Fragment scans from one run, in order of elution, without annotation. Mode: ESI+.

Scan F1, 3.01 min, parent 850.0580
[850.050: 51, 809.008: 22, 808.002: 100, 807.832: 5, 773.910: 5, 675.984: 13, 563.975: 9, 329.980: 5, 299.932: 7, 245.937: 6]

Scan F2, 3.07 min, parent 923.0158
[923.013: 100, 790.989: 10, 789.989: 55, 677.977: 46, 565.959: 20, 453.950: 9, 321.928: 13, 247.933: 13, 245.935: 7, 229.924: 8]

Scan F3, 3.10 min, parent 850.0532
[850.041: 24, 809.011: 20, 808.002: 100, 675.975: 9, 655.981: 6, 563.979: 4, 523.966: 5, 450.859: 4, 250.911: 4, 175.985: 9]

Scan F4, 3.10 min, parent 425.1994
[400.078: 87, 385.230: 97, 381.054: 72, 369.148: 92, 318.862: 87, 314.197: 87, 251.037: 79, 188.846: 77, 135.992: 100, 105.032: 79]

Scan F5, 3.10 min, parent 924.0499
[922.009: 100, 789.987: 11, 677.978: 9, 565.963: 4, 453.952: 2, 321.928: 3, 247.933: 6]

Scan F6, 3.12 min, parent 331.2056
[331.210: 22, 150.064: 11, 149.060: 100, 149.023: 2, 105.034: 2]

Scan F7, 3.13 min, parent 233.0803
[233.077: 100, 215.024: 7, 209.994: 7, 209.065: 4, 197.015: 27, 178.992: 5, 168.950: 10, 160.994: 7, 105.034: 21, 95.087: 6]

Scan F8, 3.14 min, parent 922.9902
[790.996: 16, 789.991: 100, 678.975: 16, 677.979: 78, 565.964: 38, 453.953: 16, 321.929: 25, 319.935: 17, 247.932: 28, 229.922: 15]

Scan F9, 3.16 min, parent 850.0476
[850.040: 24, 808.994: 25, 807.999: 100, 807.920: 9, 675.984: 10, 431.949: 7, 337.109: 5, 299.932: 6, 245.937: 6, 227.927: 9]

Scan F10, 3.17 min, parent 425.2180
[425.215: 100, 383.180: 8, 365.187: 20, 365.133: 20, 354.411: 11, 354.368: 10, 331.212: 13, 216.919: 10, 192.113: 9, 189.052: 8]

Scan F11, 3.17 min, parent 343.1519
[341.268: 3, 341.245: 2, 252.984: 2, 190.041: 2, 164.080: 19, 163.075: 100, 157.027: 3, 149.066: 5, 105.033: 16, 97.994: 2]

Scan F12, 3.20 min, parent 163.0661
[149.064: 35, 139.998: 13, 134.073: 9, 116.999: 15, 105.033: 100]

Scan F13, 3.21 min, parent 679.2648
[560.968: 3, 540.536: 3, 428.192: 3, 366.139: 20, 365.138: 100, 364.953: 4, 338.107: 12, 337.106: 63, 337.059: 3, 307.728: 3]

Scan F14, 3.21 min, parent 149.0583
[149.060: 100, 132.963: 2, 132.001: 2, 105.034: 33]

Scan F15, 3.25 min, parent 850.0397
[850.052: 37, 810.006: 7, 809.006: 30, 808.005: 100, 675.983: 10, 675.931: 7, 583.986: 5, 563.972: 14, 431.948: 4, 245.936: 8]

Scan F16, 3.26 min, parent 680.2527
[678.323: 3, 637.554: 3, 597.947: 2, 394.930: 2, 366.141: 18, 365.135: 100, 365.051: 3, 338.112: 12, 337.105: 37, 270.889: 2]

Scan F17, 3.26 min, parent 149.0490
[130.004: 7, 107.084: 10, 105.069: 8, 105.034: 100, 104.003: 8]

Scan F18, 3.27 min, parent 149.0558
[149.060: 100, 131.069: 1, 114.023: 1, 106.033: 1, 105.032: 13, 95.047: 2, 90.902: 1]

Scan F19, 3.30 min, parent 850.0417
[850.047: 29, 809.003: 25, 807.999: 100, 675.986: 9, 635.969: 4, 583.978: 5, 563.970: 4, 328.970: 4, 245.934: 4, 227.926: 5]

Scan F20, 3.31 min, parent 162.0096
[148.036: 5, 140.061: 10, 136.954: 6, 135.980: 6, 134.088: 8, 122.047: 11, 119.085: 5, 116.054: 5, 109.024: 6, 105.033: 100]

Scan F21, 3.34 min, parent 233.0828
[215.026: 61, 209.064: 100, 209.030: 41, 197.016: 52, 195.021: 27, 188.927: 31, 181.041: 59, 169.988: 50, 118.918: 26, 105.034: 77]

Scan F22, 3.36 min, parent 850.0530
[850.044: 27, 809.007: 21, 808.000: 100, 675.982: 13, 655.975: 4, 451.944: 5, 431.953: 5, 411.938: 6, 356.934: 4, 175.984: 6]

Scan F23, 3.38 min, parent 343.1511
[269.097: 5, 207.079: 5, 165.078: 6, 164.081: 11, 163.076: 100, 149.060: 4, 106.033: 4, 105.056: 4, 105.034: 27, 105.018: 7]

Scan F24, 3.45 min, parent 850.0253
[810.012: 5, 809.004: 19, 807.992: 100, 790.500: 4, 675.977: 7, 583.998: 4, 564.903: 4, 337.092: 4, 320.916: 6, 245.937: 6]

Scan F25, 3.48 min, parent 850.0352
[850.040: 24, 810.017: 4, 808.994: 11, 807.999: 100, 675.983: 17, 590.462: 4, 471.956: 4, 245.938: 7, 185.946: 4, 175.988: 9]

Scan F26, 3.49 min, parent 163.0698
[151.062: 12, 151.041: 10, 141.963: 9, 140.062: 9, 140.036: 14, 139.006: 13, 137.013: 9, 129.020: 12, 105.034: 100, 75.027: 9]

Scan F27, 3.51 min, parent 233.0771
[233.081: 100, 215.024: 14, 213.082: 5, 209.066: 6, 197.005: 7, 187.940: 6, 178.997: 6, 164.977: 5, 105.033: 14, 99.988: 5]

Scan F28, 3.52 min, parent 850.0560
[850.049: 36, 810.019: 5, 808.983: 14, 807.997: 100, 675.973: 12, 655.967: 4, 635.969: 4, 543.950: 5, 471.967: 4, 319.922: 4]

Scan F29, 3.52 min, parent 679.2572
[501.520: 4, 421.979: 3, 366.143: 16, 366.083: 4, 365.138: 100, 339.109: 5, 338.104: 9, 337.105: 59, 321.052: 2, 260.896: 3]

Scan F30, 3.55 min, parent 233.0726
[222.078: 75, 215.001: 98, 207.060: 75, 197.008: 65, 191.963: 83, 179.003: 68, 145.002: 58, 126.963: 58, 124.993: 85, 105.033: 100]

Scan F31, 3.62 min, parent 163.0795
[163.076: 100, 145.071: 8, 137.060: 9, 135.974: 7, 122.024: 14, 115.980: 7, 107.039: 6, 106.040: 15, 105.034: 33]

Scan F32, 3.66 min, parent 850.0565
[850.046: 18, 826.834: 4, 809.004: 16, 808.002: 100, 807.793: 5, 675.970: 6, 563.975: 8, 543.973: 4, 248.913: 4, 229.071: 3]

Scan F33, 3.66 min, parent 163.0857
[160.074: 29, 149.064: 22, 146.005: 32, 141.005: 23, 136.930: 17, 133.971: 18, 118.978: 17, 105.033: 100]

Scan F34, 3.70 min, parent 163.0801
[163.077: 100, 149.065: 7, 144.043: 8, 118.920: 7, 116.048: 9, 105.034: 66, 100.993: 7, 86.006: 8, 77.027: 6]

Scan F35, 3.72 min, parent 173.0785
[173.078: 100, 171.043: 9, 170.047: 11, 163.943: 8, 154.938: 8, 147.032: 8, 136.931: 12, 131.924: 9, 129.025: 9, 113.965: 8]

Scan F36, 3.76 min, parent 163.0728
[149.066: 68, 140.062: 34, 137.055: 20, 118.045: 21, 117.963: 26, 105.035: 100, 95.052: 21, 84.959: 15, 83.067: 26, 75.027: 24]

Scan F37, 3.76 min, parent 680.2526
[447.905: 3, 366.142: 32, 365.135: 100, 338.109: 12, 337.106: 51, 337.066: 4, 250.194: 3, 243.757: 3, 238.959: 3, 163.070: 5]

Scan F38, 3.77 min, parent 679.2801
[635.601: 4, 578.155: 4, 367.156: 4, 366.195: 3, 366.137: 31, 365.138: 100, 365.066: 6, 338.109: 8, 337.105: 49, 337.064: 4]

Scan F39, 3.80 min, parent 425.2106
[425.214: 100, 422.895: 11, 365.200: 8, 365.132: 10, 364.023: 6, 335.998: 7, 250.091: 7, 163.079: 8, 134.985: 6, 83.086: 6]

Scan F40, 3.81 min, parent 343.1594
[326.896: 4, 283.030: 3, 282.079: 2, 259.932: 3, 230.904: 2, 223.033: 2, 164.079: 16, 163.075: 100, 106.035: 4, 105.033: 20]

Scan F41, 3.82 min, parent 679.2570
[597.953: 3, 594.389: 4, 366.141: 35, 365.135: 100, 365.081: 5, 364.672: 3, 338.109: 11, 337.106: 67, 337.065: 6, 337.022: 3]

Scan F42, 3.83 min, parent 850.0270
[809.003: 19, 808.003: 100, 693.997: 6, 675.982: 5, 655.968: 8, 587.949: 3, 563.971: 5, 543.951: 3, 245.936: 5, 175.988: 4]

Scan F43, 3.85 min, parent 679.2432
[597.941: 6, 444.475: 3, 367.144: 6, 366.139: 25, 365.137: 100, 339.818: 3, 338.106: 13, 337.101: 48, 256.931: 3, 229.071: 3]

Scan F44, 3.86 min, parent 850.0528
[850.048: 38, 809.008: 19, 808.000: 100, 807.933: 10, 675.977: 11, 563.969: 6, 543.960: 5, 339.940: 4, 319.935: 8, 230.048: 4]

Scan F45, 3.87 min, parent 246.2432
[246.244: 100, 233.121: 5, 229.173: 4, 228.231: 8, 223.963: 4, 222.038: 5, 199.145: 4, 192.912: 3, 106.087: 4, 105.034: 4]

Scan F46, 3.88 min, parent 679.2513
[579.999: 3, 463.000: 4, 367.147: 6, 366.140: 37, 365.138: 100, 339.127: 4, 338.105: 26, 337.106: 62, 337.057: 4, 163.074: 6]

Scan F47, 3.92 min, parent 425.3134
[382.148: 43, 281.133: 36, 262.879: 34, 237.051: 47, 233.174: 56, 180.988: 39, 175.133: 100, 135.105: 41, 117.090: 82, 84.090: 37]

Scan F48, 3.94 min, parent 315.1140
[150.062: 10, 149.059: 100, 105.034: 11]

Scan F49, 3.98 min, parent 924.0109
[924.017: 3, 922.010: 100, 790.997: 2, 789.990: 12, 677.978: 7, 565.962: 3, 321.931: 2, 247.933: 3]

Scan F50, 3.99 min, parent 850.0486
[850.046: 42, 809.002: 16, 808.001: 100, 773.317: 4, 675.993: 4, 563.974: 4, 452.939: 5, 420.888: 4, 413.862: 4, 339.933: 4]

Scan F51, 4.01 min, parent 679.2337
[510.302: 3, 502.567: 3, 443.001: 3, 367.145: 4, 366.137: 16, 365.134: 100, 338.105: 9, 337.106: 43, 274.901: 3, 243.090: 3]

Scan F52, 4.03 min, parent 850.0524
[850.051: 32, 808.999: 26, 808.932: 4, 807.998: 100, 807.807: 4, 694.009: 4, 675.983: 10, 655.973: 6, 563.982: 4, 215.973: 4]

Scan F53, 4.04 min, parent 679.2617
[598.989: 3, 597.976: 2, 366.139: 22, 365.136: 100, 365.054: 4, 364.855: 2, 364.183: 2, 339.108: 5, 338.108: 6, 337.105: 53]

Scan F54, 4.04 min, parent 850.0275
[809.997: 6, 809.004: 21, 808.000: 100, 695.988: 4, 675.989: 8, 563.964: 3, 449.953: 3, 318.921: 3, 299.928: 3, 245.935: 5]

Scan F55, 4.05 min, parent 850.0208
[809.003: 15, 808.000: 100, 747.420: 3, 695.983: 6, 676.983: 6, 675.970: 8, 263.981: 3, 245.942: 4, 143.153: 3, 131.945: 3]

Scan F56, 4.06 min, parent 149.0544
[124.979: 17, 120.057: 10, 105.033: 100, 90.977: 11]

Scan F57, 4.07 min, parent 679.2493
[639.993: 5, 367.141: 4, 366.139: 28, 365.135: 100, 365.085: 5, 338.105: 8, 338.007: 4, 337.106: 76, 235.947: 4, 226.247: 4]

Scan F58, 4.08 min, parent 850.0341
[809.002: 23, 808.000: 100, 807.885: 6, 675.978: 8, 675.404: 3, 563.959: 4, 399.066: 4, 317.943: 5, 299.929: 3, 228.906: 4]

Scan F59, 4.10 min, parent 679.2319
[672.793: 4, 597.945: 4, 366.138: 19, 365.137: 100, 338.107: 8, 337.104: 60, 337.062: 6, 337.022: 4, 285.064: 4, 219.798: 4]

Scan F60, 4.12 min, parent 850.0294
[810.035: 4, 809.005: 24, 808.000: 100, 693.984: 8, 675.980: 7, 655.961: 8, 583.973: 4, 563.955: 6, 543.950: 4, 299.928: 7]

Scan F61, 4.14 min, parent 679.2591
[639.993: 4, 579.425: 4, 519.655: 3, 399.126: 4, 366.137: 26, 365.137: 100, 365.075: 3, 339.116: 4, 338.105: 9, 337.104: 45]

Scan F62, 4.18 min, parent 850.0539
[850.048: 37, 809.001: 13, 808.002: 100, 807.926: 7, 807.879: 5, 675.984: 11, 543.963: 4, 451.949: 6, 236.955: 5, 185.954: 4]

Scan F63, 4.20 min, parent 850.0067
[809.983: 9, 809.004: 23, 808.000: 100, 675.978: 15, 563.967: 5, 543.962: 9, 431.947: 9, 359.947: 6, 319.930: 5, 246.921: 6]

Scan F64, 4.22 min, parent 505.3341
[505.327: 100, 489.590: 7, 485.952: 9, 473.510: 7, 384.872: 7, 337.102: 13, 301.322: 8, 282.974: 7, 279.100: 7, 247.067: 9]

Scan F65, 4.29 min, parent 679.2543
[470.923: 3, 367.144: 3, 366.143: 22, 365.136: 100, 365.096: 3, 339.109: 9, 338.110: 11, 337.107: 61, 336.987: 3, 197.117: 3]

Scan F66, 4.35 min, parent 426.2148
[426.212: 100, 403.855: 52, 365.191: 61, 359.040: 52, 357.237: 54, 342.994: 54, 323.085: 52, 207.062: 59, 179.004: 67, 105.035: 96]

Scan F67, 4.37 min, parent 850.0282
[850.041: 21, 809.005: 21, 808.002: 100, 807.889: 4, 675.989: 12, 655.955: 4, 583.981: 6, 563.969: 5, 431.951: 4, 250.912: 4]

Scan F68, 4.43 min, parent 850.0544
[850.046: 40, 809.004: 22, 807.995: 100, 675.985: 10, 563.958: 9, 523.932: 7, 451.950: 5, 431.948: 7, 245.938: 9, 175.994: 5]

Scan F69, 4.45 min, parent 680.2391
[597.944: 5, 595.034: 6, 367.150: 7, 366.137: 37, 365.136: 100, 365.062: 4, 338.103: 12, 337.106: 62, 245.723: 5, 244.982: 4]

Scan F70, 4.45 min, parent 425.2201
[425.214: 100, 391.221: 9, 382.005: 8, 380.947: 9, 278.975: 9, 278.078: 11, 202.991: 11, 192.912: 8, 189.963: 8, 142.949: 8]

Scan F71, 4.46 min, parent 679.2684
[597.948: 3, 425.214: 4, 366.140: 25, 365.136: 100, 360.824: 3, 338.105: 18, 337.105: 59, 337.014: 3, 163.080: 3, 79.054: 4]

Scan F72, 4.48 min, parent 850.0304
[810.007: 9, 809.004: 19, 808.000: 100, 695.992: 4, 676.984: 4, 675.988: 13, 655.982: 5, 245.936: 5, 230.925: 5, 228.909: 5]

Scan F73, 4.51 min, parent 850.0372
[809.000: 15, 808.002: 100, 695.997: 5, 675.977: 10, 563.966: 7, 521.959: 4, 451.955: 5, 431.945: 6, 299.945: 4, 245.937: 10]

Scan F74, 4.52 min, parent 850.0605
[850.051: 24, 809.047: 7, 808.992: 15, 807.999: 100, 675.981: 31, 655.978: 13, 516.967: 6, 431.958: 6, 299.932: 6, 283.177: 6]

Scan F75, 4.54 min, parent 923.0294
[789.990: 100, 677.977: 67, 657.974: 13, 565.965: 29, 453.953: 14, 341.938: 11, 321.928: 26, 319.934: 14, 250.913: 13, 247.931: 25]

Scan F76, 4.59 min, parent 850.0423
[850.040: 21, 809.005: 21, 808.002: 100, 807.932: 8, 675.980: 6, 655.959: 6, 563.961: 9, 431.945: 10, 317.938: 4, 236.961: 6]

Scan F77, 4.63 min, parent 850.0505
[850.048: 31, 810.006: 4, 809.008: 20, 808.002: 100, 807.837: 3, 694.006: 4, 675.973: 13, 655.992: 4, 452.936: 4, 245.934: 6]

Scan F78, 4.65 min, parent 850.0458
[850.045: 28, 809.004: 15, 808.001: 100, 675.985: 10, 583.974: 6, 563.958: 7, 543.964: 4, 471.967: 6, 299.936: 4, 248.913: 4]

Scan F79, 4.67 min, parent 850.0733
[809.009: 24, 807.999: 100, 807.932: 14, 807.837: 6, 675.969: 11, 548.947: 5, 543.963: 7, 441.993: 4, 359.951: 5, 245.940: 5]

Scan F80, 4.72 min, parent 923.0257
[923.012: 100, 790.992: 12, 789.991: 60, 677.977: 50, 565.961: 27, 453.950: 13, 433.943: 9, 321.930: 17, 319.936: 9, 247.933: 15]

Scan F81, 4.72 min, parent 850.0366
[809.994: 6, 808.993: 15, 808.000: 100, 807.916: 10, 675.978: 8, 675.946: 4, 543.956: 5, 245.937: 5, 232.922: 4, 166.958: 4]

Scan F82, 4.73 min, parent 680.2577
[677.197: 3, 549.111: 3, 367.144: 3, 366.137: 28, 365.136: 100, 339.114: 4, 338.113: 12, 337.104: 60, 243.936: 3, 193.121: 3]

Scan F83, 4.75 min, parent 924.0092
[924.014: 2, 922.010: 100, 789.991: 11, 678.977: 2, 677.976: 7, 565.961: 5, 453.948: 3, 321.930: 4, 247.933: 5]

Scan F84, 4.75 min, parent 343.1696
[279.887: 4, 181.026: 3, 164.080: 12, 163.076: 100, 145.059: 3, 132.102: 4, 124.066: 3, 105.033: 26, 96.054: 4, 77.012: 3]

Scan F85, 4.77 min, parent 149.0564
[149.059: 100, 106.038: 4, 105.034: 33, 95.048: 2]

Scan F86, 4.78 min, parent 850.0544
[850.053: 24, 809.004: 15, 808.003: 100, 807.898: 4, 807.767: 4, 676.972: 5, 675.984: 9, 247.932: 3, 245.940: 5, 175.982: 9]

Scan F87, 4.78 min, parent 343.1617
[253.026: 7, 249.026: 7, 235.972: 5, 204.962: 5, 198.912: 5, 174.065: 5, 164.076: 11, 163.074: 100, 130.979: 6, 105.034: 34]

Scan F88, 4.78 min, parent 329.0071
[327.175: 11, 312.870: 7, 269.224: 7, 174.987: 12, 159.046: 9, 157.015: 8, 149.060: 100, 148.088: 8, 141.929: 7, 98.986: 18]

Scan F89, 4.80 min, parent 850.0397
[850.047: 40, 809.006: 34, 808.001: 100, 807.903: 7, 694.003: 5, 675.965: 6, 655.969: 6, 319.936: 5, 245.935: 9, 243.940: 6]

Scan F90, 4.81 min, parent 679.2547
[660.546: 5, 428.247: 5, 423.804: 4, 417.036: 5, 366.139: 38, 365.138: 100, 354.212: 5, 338.111: 12, 337.106: 76, 142.945: 5]

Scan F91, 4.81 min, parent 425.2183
[425.220: 100, 423.206: 15, 365.194: 26, 329.196: 10, 319.286: 10, 297.041: 11, 268.954: 11, 198.997: 12, 180.999: 17, 175.135: 12]

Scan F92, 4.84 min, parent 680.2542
[632.221: 3, 597.921: 3, 366.132: 11, 365.136: 100, 339.112: 3, 338.105: 7, 337.104: 55, 328.713: 3, 283.031: 4, 218.193: 3]

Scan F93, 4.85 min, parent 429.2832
[429.281: 100, 407.065: 8, 391.133: 13, 363.063: 10, 353.100: 8, 303.989: 10, 256.904: 10, 216.031: 9, 174.012: 16, 105.033: 14]

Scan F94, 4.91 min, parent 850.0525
[850.054: 23, 809.999: 6, 808.999: 19, 808.003: 100, 695.989: 7, 675.988: 18, 655.973: 6, 543.955: 5, 451.953: 6, 245.941: 8]

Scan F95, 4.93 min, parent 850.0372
[850.046: 24, 809.006: 14, 808.000: 100, 807.831: 8, 675.983: 9, 563.967: 14, 543.958: 7, 245.938: 8, 245.913: 5, 175.984: 4]

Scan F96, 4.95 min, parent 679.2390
[597.956: 5, 462.784: 3, 366.141: 26, 365.138: 100, 365.086: 6, 364.963: 6, 343.156: 3, 338.109: 15, 337.106: 59, 116.079: 3]

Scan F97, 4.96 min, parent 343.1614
[341.301: 3, 318.897: 5, 299.121: 3, 257.101: 3, 197.013: 4, 164.079: 15, 163.076: 100, 106.036: 5, 105.033: 16, 105.018: 6]

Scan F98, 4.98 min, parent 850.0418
[850.046: 26, 810.003: 4, 809.009: 12, 808.000: 100, 675.980: 6, 451.952: 6, 365.129: 5, 248.916: 7, 245.930: 5, 227.921: 4]

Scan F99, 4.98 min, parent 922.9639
[790.996: 12, 789.989: 100, 677.975: 66, 565.963: 24, 453.953: 16, 433.946: 12, 321.931: 19, 250.912: 13, 247.932: 32, 245.937: 14]

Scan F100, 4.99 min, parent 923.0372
[790.988: 15, 789.989: 100, 678.973: 16, 677.976: 66, 565.962: 38, 545.956: 13, 453.949: 16, 321.930: 21, 319.933: 12, 247.933: 21]

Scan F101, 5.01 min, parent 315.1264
[150.064: 13, 149.060: 100, 105.035: 13]

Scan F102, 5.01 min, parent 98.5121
[96.010: 67, 87.004: 100, 78.002: 60]

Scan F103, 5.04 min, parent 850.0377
[850.042: 29, 809.001: 24, 808.000: 100, 683.552: 5, 675.983: 12, 563.977: 7, 328.967: 5, 256.971: 6, 248.916: 5, 245.934: 6]

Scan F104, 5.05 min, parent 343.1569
[341.295: 7, 341.258: 7, 325.030: 6, 267.047: 6, 231.076: 6, 171.090: 5, 164.087: 9, 163.075: 100, 105.034: 49, 76.017: 5]

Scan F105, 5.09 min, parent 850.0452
[850.038: 21, 808.993: 11, 808.002: 100, 675.964: 6, 655.975: 5, 563.974: 3, 543.959: 6, 482.983: 3, 317.941: 5, 299.921: 3]

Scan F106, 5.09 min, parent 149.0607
[149.060: 100, 131.069: 2, 127.034: 3, 105.033: 27, 103.058: 2, 95.047: 3, 90.979: 3, 90.903: 2, 77.038: 3]

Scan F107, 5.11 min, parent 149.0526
[139.986: 13, 131.053: 12, 129.980: 15, 124.975: 18, 122.020: 12, 106.035: 23, 105.035: 100, 91.041: 17, 87.043: 16, 77.034: 11]

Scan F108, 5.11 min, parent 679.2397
[642.799: 4, 526.783: 3, 418.880: 4, 366.136: 14, 366.080: 6, 365.136: 100, 338.110: 14, 337.107: 68, 292.919: 5, 190.794: 5]

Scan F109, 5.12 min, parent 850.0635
[809.001: 22, 808.001: 100, 675.985: 19, 655.981: 4, 583.985: 8, 543.961: 8, 319.931: 4, 266.922: 5, 245.939: 11, 175.992: 5]

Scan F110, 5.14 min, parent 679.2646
[660.020: 3, 621.028: 3, 454.827: 3, 398.081: 3, 366.139: 20, 366.090: 3, 365.136: 100, 338.109: 15, 337.106: 58, 313.209: 3]

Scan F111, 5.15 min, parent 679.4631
[679.458: 22, 597.946: 4, 386.813: 3, 366.146: 13, 365.136: 100, 365.073: 3, 365.035: 4, 339.113: 5, 338.097: 8, 337.106: 64]

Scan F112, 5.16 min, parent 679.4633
[679.463: 70, 428.804: 5, 391.940: 5, 366.139: 18, 366.109: 7, 365.138: 87, 338.106: 19, 337.105: 100, 334.872: 5, 245.148: 6]

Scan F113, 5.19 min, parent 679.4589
[679.465: 58, 597.941: 6, 430.177: 4, 405.124: 6, 367.139: 6, 366.141: 17, 365.136: 100, 365.090: 6, 338.104: 19, 337.106: 53]

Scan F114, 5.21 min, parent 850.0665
[809.984: 5, 809.010: 22, 808.002: 100, 806.870: 5, 675.988: 14, 563.967: 6, 451.957: 5, 391.100: 6, 319.933: 8, 178.926: 6]

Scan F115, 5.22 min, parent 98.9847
[98.984: 100, 95.979: 9, 87.006: 9]

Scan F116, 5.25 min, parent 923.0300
[790.990: 14, 789.990: 100, 677.976: 70, 565.961: 33, 453.950: 16, 341.936: 13, 339.940: 13, 321.930: 23, 319.934: 14, 247.932: 29]

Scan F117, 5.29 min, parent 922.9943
[790.994: 19, 789.989: 100, 678.976: 12, 677.977: 63, 657.974: 11, 565.963: 34, 453.945: 17, 341.936: 13, 321.928: 27, 247.933: 18]

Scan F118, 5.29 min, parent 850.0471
[850.046: 24, 809.046: 6, 809.001: 9, 807.996: 100, 807.917: 4, 675.985: 13, 655.973: 7, 451.906: 4, 319.931: 6, 299.925: 4]

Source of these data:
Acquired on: maXis
Study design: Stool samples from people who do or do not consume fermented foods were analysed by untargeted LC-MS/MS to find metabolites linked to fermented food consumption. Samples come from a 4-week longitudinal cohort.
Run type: blank
Study: Danone fermentation study
Tags: fecal, fermentation, fermented foods
